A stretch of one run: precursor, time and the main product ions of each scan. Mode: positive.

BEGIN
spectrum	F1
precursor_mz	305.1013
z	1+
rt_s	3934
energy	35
(202.9811) 100
END

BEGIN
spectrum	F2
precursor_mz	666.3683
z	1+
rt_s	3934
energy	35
(216.9664) 47
(277.1915) 13
(286.6850) 12
(325.1738) 15
(344.2541) 100
(347.3318) 16
(469.0368) 20
(471.2072) 61
(485.4335) 17
(488.6612) 27
(560.4495) 19
(586.3212) 15
(608.5640) 16
(611.6199) 12
(614.8403) 15
(622.1235) 18
(626.8825) 24
(632.0745) 15
(633.2810) 12
(636.3683) 18
(639.4868) 17
(650.3254) 84
END

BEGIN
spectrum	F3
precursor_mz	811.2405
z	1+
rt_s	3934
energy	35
(271.1445) 82
(433.2598) 9
(519.0701) 100
(563.2263) 7
END

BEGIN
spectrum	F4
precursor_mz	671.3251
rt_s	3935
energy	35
(347.0558) 15
(365.1689) 31
(421.1745) 21
(509.2874) 100
(510.3603) 14
(653.2388) 6
END

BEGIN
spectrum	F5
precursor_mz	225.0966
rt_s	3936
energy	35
(104.8762) 5
(147.0736) 11
(149.0312) 4
(164.9746) 22
(167.1167) 6
(179.0316) 19
(182.9395) 9
(183.9853) 19
(189.1230) 17
(192.9588) 5
(197.0942) 19
(207.1236) 100
(208.0776) 11
(208.9223) 21
END

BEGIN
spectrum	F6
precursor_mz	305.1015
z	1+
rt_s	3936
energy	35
(203.0327) 100
END

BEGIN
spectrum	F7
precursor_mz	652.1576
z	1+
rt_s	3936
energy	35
(271.0810) 100
(272.1744) 87
(433.9915) 8
(519.2120) 22
(520.1168) 83
(566.0170) 14
(634.1967) 6
END

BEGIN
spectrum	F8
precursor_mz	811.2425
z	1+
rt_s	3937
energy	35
(271.0212) 79
(313.0087) 6
(433.1027) 4
(519.1729) 100
(563.1411) 5
(725.1277) 4
END

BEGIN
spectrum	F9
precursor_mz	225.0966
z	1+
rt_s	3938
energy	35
(105.0367) 5
(123.1310) 5
(146.9817) 9
(165.0853) 13
(167.0444) 5
(179.1360) 20
(183.0347) 14
(183.9376) 23
(189.1132) 12
(193.1443) 5
(197.1247) 18
(206.9969) 100
(208.0893) 8
(209.0739) 19
END

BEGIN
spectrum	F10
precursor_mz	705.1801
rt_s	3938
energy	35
(427.3555) 14
(461.1473) 12
(513.1404) 34
(540.4344) 33
(541.4016) 99
(554.9352) 23
(557.1173) 29
(570.3918) 17
(571.4101) 23
(580.4485) 14
(581.8578) 12
(598.2068) 54
(599.2521) 100
(614.2664) 13
(623.3787) 35
(638.5153) 36
(647.6301) 23
(648.2960) 67
(687.5134) 12
(690.7538) 36
(691.3795) 53
(695.9922) 17
END

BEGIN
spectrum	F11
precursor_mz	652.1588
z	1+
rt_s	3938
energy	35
(271.0225) 86
(272.1609) 100
(433.1644) 5
(434.2542) 9
(476.2264) 6
(519.0733) 30
(520.1861) 83
(566.0817) 12
END

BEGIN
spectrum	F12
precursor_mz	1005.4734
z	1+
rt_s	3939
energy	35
(695.3658) 17
(696.3337) 52
(825.7297) 7
(826.3838) 15
(843.3069) 28
(844.3236) 100
(858.1855) 10
(988.2407) 9
END

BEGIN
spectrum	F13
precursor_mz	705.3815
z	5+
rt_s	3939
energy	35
(271.0322) 10
(329.2255) 10
(512.5287) 12
(540.2624) 19
(541.3326) 100
(571.3340) 10
(598.3593) 20
(599.4476) 75
(619.2297) 12
(647.8981) 55
(687.3382) 17
(691.1688) 26
(755.4116) 19
(810.4376) 24
(811.3448) 64
(851.3779) 20
(868.4382) 44
(869.4138) 95
(1138.9236) 75
(1139.5798) 52
(1295.0363) 26
(1295.7262) 25
END

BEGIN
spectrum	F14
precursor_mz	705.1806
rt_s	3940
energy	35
(271.1324) 9
(330.1458) 9
(353.1794) 9
(513.5016) 13
(515.4566) 10
(540.5012) 28
(541.3777) 100
(542.2252) 11
(547.8857) 8
(557.7380) 10
(570.0988) 34
(597.1719) 12
(598.2186) 37
(599.3948) 76
(613.4543) 12
(619.1741) 16
(647.5822) 34
(648.2463) 18
(651.2788) 8
(687.3110) 22
(691.0046) 32
(695.8283) 25
END

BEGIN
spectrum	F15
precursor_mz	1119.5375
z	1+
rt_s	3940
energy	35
(673.3980) 4
(705.4129) 7
(777.4042) 4
(795.4386) 70
(819.5790) 5
(837.2412) 5
(921.4244) 8
(939.2926) 5
(956.8572) 15
(957.4790) 100
(1083.2913) 8
END

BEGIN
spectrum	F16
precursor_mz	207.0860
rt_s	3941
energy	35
(68.9198) 5
(89.0010) 19
(111.0296) 7
(128.9659) 20
(133.0460) 37
(145.0085) 23
(146.9438) 19
(151.0434) 85
(160.9069) 6
(165.0794) 4
(175.9916) 10
(177.0281) 7
(179.0976) 10
(189.0914) 100
END

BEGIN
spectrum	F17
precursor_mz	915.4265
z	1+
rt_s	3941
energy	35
(631.4012) 7
(663.3687) 12
(735.4202) 5
(753.2803) 100
(879.4363) 4
END

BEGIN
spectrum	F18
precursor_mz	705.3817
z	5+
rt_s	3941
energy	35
(271.1157) 14
(540.3091) 15
(541.3886) 61
(583.1488) 12
(598.2964) 13
(599.3537) 63
(639.5661) 13
(647.7388) 30
(648.4679) 19
(687.4863) 19
(691.1943) 33
(810.3906) 18
(811.4594) 54
(868.0214) 16
(869.0891) 100
(870.0256) 24
(1080.4329) 11
(1081.4390) 16
(1138.4841) 50
(1139.4146) 51
(1294.7029) 21
(1295.5491) 27
END

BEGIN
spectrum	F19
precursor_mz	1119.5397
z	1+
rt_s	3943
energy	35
(705.4026) 6
(795.3030) 68
(819.4724) 4
(903.4259) 7
(921.5398) 7
(957.4055) 100
(1083.1960) 5
END

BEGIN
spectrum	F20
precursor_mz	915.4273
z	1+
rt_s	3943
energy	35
(631.1197) 6
(663.3547) 16
(735.3394) 9
(753.2207) 100
(861.3623) 4
(879.3754) 6
END

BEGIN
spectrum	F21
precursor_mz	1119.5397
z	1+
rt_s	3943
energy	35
(795.2705) 16
(796.3993) 54
(922.4312) 7
(940.5784) 4
(957.2527) 15
(958.3640) 100
(1084.3763) 5
END

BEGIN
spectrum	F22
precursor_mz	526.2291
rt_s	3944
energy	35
(273.1284) 24
(279.1441) 14
(327.1913) 18
(340.0685) 22
(366.1976) 19
(381.4630) 26
(390.2868) 34
(392.8676) 35
(410.0776) 19
(425.0564) 16
(445.5269) 19
(446.2993) 16
(451.7866) 28
(456.3677) 15
(466.1929) 63
(467.7303) 13
(468.4106) 44
(481.6599) 16
(507.3691) 59
(508.3651) 100
(509.5077) 20
(515.7011) 12
END

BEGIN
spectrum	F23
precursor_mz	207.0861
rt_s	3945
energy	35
(68.9840) 5
(88.9707) 17
(111.0007) 7
(128.9780) 25
(132.9986) 41
(145.0865) 23
(146.8995) 21
(149.1643) 5
(151.0497) 83
(161.0686) 6
(176.0879) 11
(177.0410) 5
(179.0935) 17
(189.0576) 100
(192.1277) 6
END

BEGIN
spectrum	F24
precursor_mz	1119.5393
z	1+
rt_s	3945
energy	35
(706.4786) 6
(778.5089) 5
(795.3249) 17
(796.3531) 65
(904.4368) 6
(922.3999) 12
(957.5863) 25
(958.3164) 100
(1084.4094) 12
END

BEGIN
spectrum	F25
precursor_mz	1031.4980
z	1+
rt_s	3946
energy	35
(591.4598) 21
(738.8148) 8
(739.4550) 77
(793.4742) 4
(851.4539) 8
(869.2980) 100
(901.2594) 59
(955.3866) 4
END

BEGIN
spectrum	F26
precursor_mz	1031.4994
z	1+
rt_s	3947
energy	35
(591.4755) 20
(739.3152) 81
(851.3341) 10
(869.3066) 100
(901.2750) 56
END

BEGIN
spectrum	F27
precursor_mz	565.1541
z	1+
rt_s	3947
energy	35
(271.0827) 100
(403.2078) 5
(433.0483) 42
END

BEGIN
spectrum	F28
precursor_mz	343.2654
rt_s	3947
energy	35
(240.2840) 12
(307.1884) 5
(325.3074) 100
END

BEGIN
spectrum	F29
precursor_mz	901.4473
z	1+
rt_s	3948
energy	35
(617.3728) 9
(649.3826) 16
(721.3746) 8
(739.3750) 100
(763.3377) 5
(847.3923) 7
(865.4842) 8
END

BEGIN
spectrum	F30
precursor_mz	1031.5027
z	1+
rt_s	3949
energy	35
(591.4897) 8
(592.4363) 15
(739.4725) 35
(740.3862) 58
(852.3525) 8
(869.3909) 26
(870.3409) 100
(901.4597) 12
(902.3492) 56
END

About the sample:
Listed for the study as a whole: Petroselinum crispum, blank sample
Acquired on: LTQ-FT (Thermo Fisher Scientific)
Run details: organism: Petroselinum crispum; tissue: shoot; cultivar: Paramount; treatment: greenhouse grown, 15N labeled
Data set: LC-MS analysis of parsley
